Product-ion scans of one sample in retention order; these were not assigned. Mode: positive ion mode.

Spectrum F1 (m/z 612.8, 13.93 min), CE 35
DOMINANT (over 30%): 498.0; 499.0; 517.9; 518.8; 570.8; 588.4; 594.1; 595.0
INTERMEDIATE (10 to 30%): 355.1; 475.7; 476.8; 536.5; 587.2; 597.2; 603.0; 612.6
MINOR (up to 10%): 583.1; 596.0

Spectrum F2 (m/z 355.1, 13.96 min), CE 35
DOMINANT (over 30%): 267.0
INTERMEDIATE (10 to 30%): 284.9
MINOR (up to 10%): 269.1; 337.0; 339.1

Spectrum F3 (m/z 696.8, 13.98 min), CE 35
DOMINANT (over 30%): 560.8
INTERMEDIATE (10 to 30%): 678.6
MINOR (up to 10%): 582.0; 582.9; 603.1; 679.5; 680.5

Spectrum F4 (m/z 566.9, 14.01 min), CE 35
DOMINANT (over 30%): 430.9
INTERMEDIATE (10 to 30%): 452.9; 548.8
MINOR (up to 10%): 159.0; 435.2; 471.2; 472.1; 472.9; 478.2; 521.9; 523.0; 530.8; 538.1; 546.0; 547.7; 550.0; 566.8

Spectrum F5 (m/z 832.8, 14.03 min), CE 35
DOMINANT (over 30%): 696.8
INTERMEDIATE (10 to 30%): 561.0; 696.1; 718.9; 738.9; 814.6
MINOR (up to 10%): 425.0; 430.0; 431.0; 560.3; 718.1; 737.0; 813.4; 833.1

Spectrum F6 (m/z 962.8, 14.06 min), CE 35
DOMINANT (over 30%): 826.8
MINOR (up to 10%): 560.6; 690.9; 848.0; 848.9; 865.9; 868.6; 944.8; 962.8

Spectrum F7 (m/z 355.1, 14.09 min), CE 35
DOMINANT (over 30%): 267.0
INTERMEDIATE (10 to 30%): 284.9
MINOR (up to 10%): 268.9; 337.0; 339.1

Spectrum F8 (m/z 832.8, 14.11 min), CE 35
DOMINANT (over 30%): 696.8
INTERMEDIATE (10 to 30%): 718.7; 738.9
MINOR (up to 10%): 424.9; 431.1; 561.0; 717.8; 736.6; 738.1; 813.7; 814.6; 815.4

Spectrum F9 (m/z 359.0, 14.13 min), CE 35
DOMINANT (over 30%): 341.0
INTERMEDIATE (10 to 30%): 269.0; 270.0
MINOR (up to 10%): 223.0; 244.8; 264.9; 268.2; 271.0; 282.8; 287.9; 289.0; 322.9; 327.1; 341.8; 343.0; 350.1; 350.9; 358.9

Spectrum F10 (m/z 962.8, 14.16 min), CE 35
DOMINANT (over 30%): 826.8
MINOR (up to 10%): 690.7; 847.7; 848.8; 868.8; 943.1; 944.6; 945.6; 953.1

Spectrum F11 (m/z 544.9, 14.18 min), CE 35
DOMINANT (over 30%): 431.0; 527.0
INTERMEDIATE (10 to 30%): 451.0; 526.2
MINOR (up to 10%): 159.0; 408.0; 409.0; 429.8; 436.3; 449.9; 486.1; 504.0; 505.5; 508.9; 513.0; 524.9; 527.8; 544.7

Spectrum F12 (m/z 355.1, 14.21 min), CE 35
DOMINANT (over 30%): 267.0
INTERMEDIATE (10 to 30%): 284.9
MINOR (up to 10%): 269.0; 337.0; 339.0

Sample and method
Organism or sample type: Homo sapiens
MS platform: Thermo LTQ XL
Sample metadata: material: sweat; method: gel loaded with 2ug_Protein; treatment: exercise on treadmill; fraction: gel slice D; chromatography: Reversed phase; Easy-Spray PepMap 50µm x 150µm, 100Å, 2µm
Dataset: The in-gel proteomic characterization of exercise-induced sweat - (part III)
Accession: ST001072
